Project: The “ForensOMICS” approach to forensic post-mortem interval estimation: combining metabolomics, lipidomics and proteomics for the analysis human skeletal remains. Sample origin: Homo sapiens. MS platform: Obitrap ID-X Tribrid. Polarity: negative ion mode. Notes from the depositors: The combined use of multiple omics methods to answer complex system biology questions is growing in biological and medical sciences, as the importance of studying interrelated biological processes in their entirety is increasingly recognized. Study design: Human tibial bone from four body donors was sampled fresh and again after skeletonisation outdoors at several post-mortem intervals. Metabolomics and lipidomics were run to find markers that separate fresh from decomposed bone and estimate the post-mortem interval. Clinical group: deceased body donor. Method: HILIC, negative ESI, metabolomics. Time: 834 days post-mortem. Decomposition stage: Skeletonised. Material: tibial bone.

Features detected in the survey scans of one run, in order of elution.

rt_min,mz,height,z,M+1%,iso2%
3.41,640.463,7.8e4,1,46,-
3.41,772.483,7.8e4,-,-,-
3.41,600.373,7.0e4,-,-,-
3.41,683.420,6.8e4,-,-,-
3.41,1011.573,6.3e4,-,-,-
3.41,763.573,6.2e4,1,68,-
3.41,688.389,6.0e4,-,-,-
3.41,779.551,5.9e4,-,-,-
3.41,494.150,5.9e4,-,-,-
3.41,415.232,5.8e4,-,-,-
3.41,469.127,5.6e4,-,-,-
3.41,984.629,5.4e4,-,-,-
3.41,651.459,5.2e4,-,-,-
3.41,777.535,5.2e4,-,-,-
3.41,545.337,5.0e4,-,-,-
3.41,572.340,4.3e4,-,-,-
3.41,686.427,4.3e4,-,-,-
3.41,685.169,4.2e4,-,-,-
3.41,377.299,3.8e4,-,-,-
3.41,1075.569,3.6e4,-,-,-
3.42,509.350,9.4e4,-,-,-
3.42,962.578,6.9e4,-,-,-
3.42,521.455,6.5e4,-,-,-
3.42,601.375,5.4e4,-,-,-
3.42,463.325,5.1e4,-,-,-
3.42,618.351,5.0e4,-,-,-
3.42,636.529,5.0e4,-,-,-
3.42,806.621,4.5e4,-,-,-
3.42,650.366,4.5e4,-,-,-
3.42,1038.598,4.4e4,-,-,-
3.42,625.259,4.3e4,-,-,-
3.42,527.378,4.3e4,-,-,-
3.42,556.316,3.6e4,-,-,-
3.42,612.389,3.5e4,-,-,-
3.42,599.326,3.5e4,-,-,-
3.43,681.478,9.9e4,1,40,-
3.43,499.354,9.4e4,-,-,-
3.43,417.323,8.1e4,-,-,-
3.43,382.273,6.7e4,-,-,-
3.43,536.197,6.5e4,-,-,-
3.43,547.352,6.4e4,-,-,-
3.43,527.287,6.1e4,-,-,-
3.43,409.203,6.0e4,-,-,-
3.43,617.181,5.3e4,-,-,-
3.43,733.508,5.2e4,-,-,-
3.43,500.358,5.2e4,-,-,-
3.43,572.310,4.3e4,-,-,-
3.43,523.329,4.0e4,-,-,-
3.43,775.355,3.7e4,-,-,-
3.43,608.318,3.6e4,-,-,-
3.44,509.382,2.1e5,-,-,-
3.44,663.503,2.0e5,1,48,-
3.44,368.294,1.7e5,1,31,-
3.44,517.387,1.6e5,1,36,28
3.44,730.436,1.4e5,1,70,40
3.44,444.342,7.6e4,-,-,-
3.44,425.336,6.9e4,-,-,-
3.44,526.372,6.2e4,-,-,-
3.44,570.337,5.8e4,-,-,-
3.44,389.300,4.8e4,-,-,-
3.44,512.175,4.6e4,-,-,-
3.44,1063.857,3.6e4,-,-,-
3.46,1026.681,1.6e5,1,81,32
3.46,748.521,1.2e5,1,45,-
3.46,836.488,8.0e4,1,45,-
3.46,541.329,4.2e4,-,-,-
3.46,777.496,1.9e5,1,45,12
3.46,366.278,5.1e4,-,-,-
3.46,471.309,3.5e4,-,-,-
3.47,369.157,1.4e5,-,-,-
3.47,373.313,5.1e4,-,-,-
3.49,973.789,5.1e4,1,67,-
3.49,702.514,4.6e4,-,-,-
3.49,1052.609,4.5e4,-,-,-
3.49,985.627,3.6e4,-,-,-
3.49,445.320,9.0e4,1,25,-
3.49,515.326,6.8e4,1,25,-
3.49,495.336,3.9e4,-,-,-
3.50,403.262,5.1e4,-,-,-
3.50,1078.654,3.5e4,1,51,-
3.51,730.176,2.0e5,1,70,32
3.51,746.165,4.2e4,1,61,64
3.51,809.470,4.1e4,1,50,-
3.51,719.146,3.9e4,-,-,-
3.52,774.535,1.7e5,1,53,13
3.52,480.440,1.6e5,1,36,-
3.52,658.430,6.1e4,-,-,-
3.52,660.457,4.5e4,1,48,-
3.52,354.242,4.4e4,-,-,-
3.53,1021.597,2.0e5,-,-,-
3.53,689.517,9.8e4,1,42,-
3.53,533.336,7.4e4,1,32,-
3.53,487.331,7.1e4,1,30,-
3.53,747.524,7.0e4,-,-,-
3.53,773.375,6.5e4,1,49,-
3.53,779.551,6.4e4,-,-,-
3.53,829.538,5.7e4,1,63,-
3.53,498.319,3.6e4,-,-,-
3.54,839.572,6.9e4,-,-,-
3.54,997.572,4.2e4,1,59,66
3.55,847.506,4.3e4,1,50,-
3.56,497.315,8.9e4,-,-,-
3.56,496.221,4.3e4,-,-,-
3.57,1047.613,1.5e5,1,72,23
3.57,1022.600,1.3e5,1,37,-
3.57,444.222,9.3e4,1,33,-
3.57,763.461,8.7e4,1,59,29
3.57,466.243,7.7e4,1,32,-
3.57,603.424,7.2e4,1,30,-
3.57,555.460,6.7e4,-,-,-
3.57,822.602,6.2e4,-,-,-
3.57,1037.596,5.4e4,1,84,-
3.58,370.339,6.2e4,-,-,-
3.59,495.219,1.4e5,-,-,-
3.59,604.459,8.8e4,1,43,-
3.59,1005.754,3.8e4,1,63,-
3.59,838.587,3.7e4,-,-,-
3.60,577.481,1.5e5,1,35,11
3.60,821.597,1.1e5,-,-,-
3.60,811.568,6.9e4,1,43,35
3.60,375.147,4.9e4,-,-,-
3.60,471.258,3.9e4,-,-,-
3.60,770.444,3.8e4,-,-,-
3.61,596.487,4.1e4,-,-,-
3.62,409.135,1.6e5,1,22,23
3.62,483.336,6.6e4,1,40,-
3.63,913.579,1.8e5,1,54,-
3.63,702.457,8.0e4,1,37,-
3.63,701.479,6.5e4,-,-,-
3.63,673.446,4.2e4,-,-,-
3.64,431.310,4.4e4,-,-,-
3.64,508.471,3.5e4,-,-,-
3.65,699.480,1.7e5,-,-,-
3.65,681.478,1.4e5,1,45,13
3.65,575.465,9.2e4,1,41,-
3.65,483.439,5.2e4,1,40,-
3.66,671.449,8.1e4,1,51,-
3.66,795.455,6.3e4,1,59,-
3.66,1011.586,6.2e4,1,67,46
3.66,698.468,4.3e4,-,-,-
3.67,772.374,8.1e4,-,-,-
3.67,1151.837,4.7e4,1,78,-
3.67,1075.576,4.6e4,-,-,-
3.68,644.461,1.4e5,1,43,-
3.68,439.091,9.0e4,1,25,18
3.68,511.434,4.3e4,1,37,-
3.69,951.571,2.0e5,1,62,49
3.69,915.593,1.4e5,1,49,18
3.70,978.590,1.4e5,1,67,25
3.70,1076.580,4.0e4,-,-,-
3.70,1029.587,3.7e4,1,78,-
3.71,513.346,1.1e5,1,34,-
3.71,616.459,1.1e5,-,-,-
3.71,591.427,1.0e5,1,45,-
3.71,553.481,8.5e4,1,49,-
3.71,529.341,5.9e4,-,-,-
3.71,1067.603,5.3e4,1,78,-
3.71,1085.603,4.8e4,-,-,-
3.72,751.512,5.8e4,-,-,-
3.72,531.487,5.2e4,1,28,-
3.72,356.305,5.7e4,-,-,-
3.73,1007.671,3.7e4,1,68,-
3.74,390.255,9.2e4,1,29,37
3.74,879.520,5.2e4,1,62,-
3.74,684.337,4.5e4,-,-,-
3.74,731.329,3.6e4,-,-,-
3.75,417.274,1.8e5,1,29,-
3.75,835.613,1.8e5,1,54,16
3.75,577.445,1.4e5,1,42,12
3.75,412.121,7.0e4,-,-,-
3.75,949.589,6.9e4,1,57,-
3.75,514.261,6.2e4,-,-,-
3.75,1023.603,5.0e4,-,-,-
3.75,651.481,4.0e4,-,-,-
3.75,509.455,3.8e4,1,40,-
3.75,511.331,3.6e4,-,-,-
3.76,602.443,1.1e5,1,51,-
3.76,1036.635,9.7e4,-,-,-
3.76,1149.611,8.8e4,1,85,35
3.76,825.584,8.4e4,1,56,50
3.76,468.271,5.4e4,-,-,-
3.77,799.518,6.0e4,1,42,-
3.77,852.603,3.6e4,-,-,-
3.78,469.320,1.2e5,1,39,-
3.78,515.270,5.2e4,1,36,-
3.79,535.471,1.2e5,1,42,-
3.79,425.398,4.9e4,-,-,-
3.80,445.258,1.0e5,-,-,-
3.80,495.440,1.0e5,1,33,-
3.80,413.361,5.4e4,1,25,-
3.81,837.501,1.3e5,1,66,21
3.81,519.407,3.7e4,-,-,-
3.81,1062.650,3.6e4,-,-,-
3.82,734.504,1.1e5,-,-,-
3.82,443.289,9.7e4,1,20,-
3.82,715.494,8.1e4,1,33,-
3.82,791.512,5.3e4,-,-,-
3.83,505.330,4.3e4,-,-,-
3.85,650.534,6.0e4,1,45,-
3.85,495.336,5.4e4,1,43,-
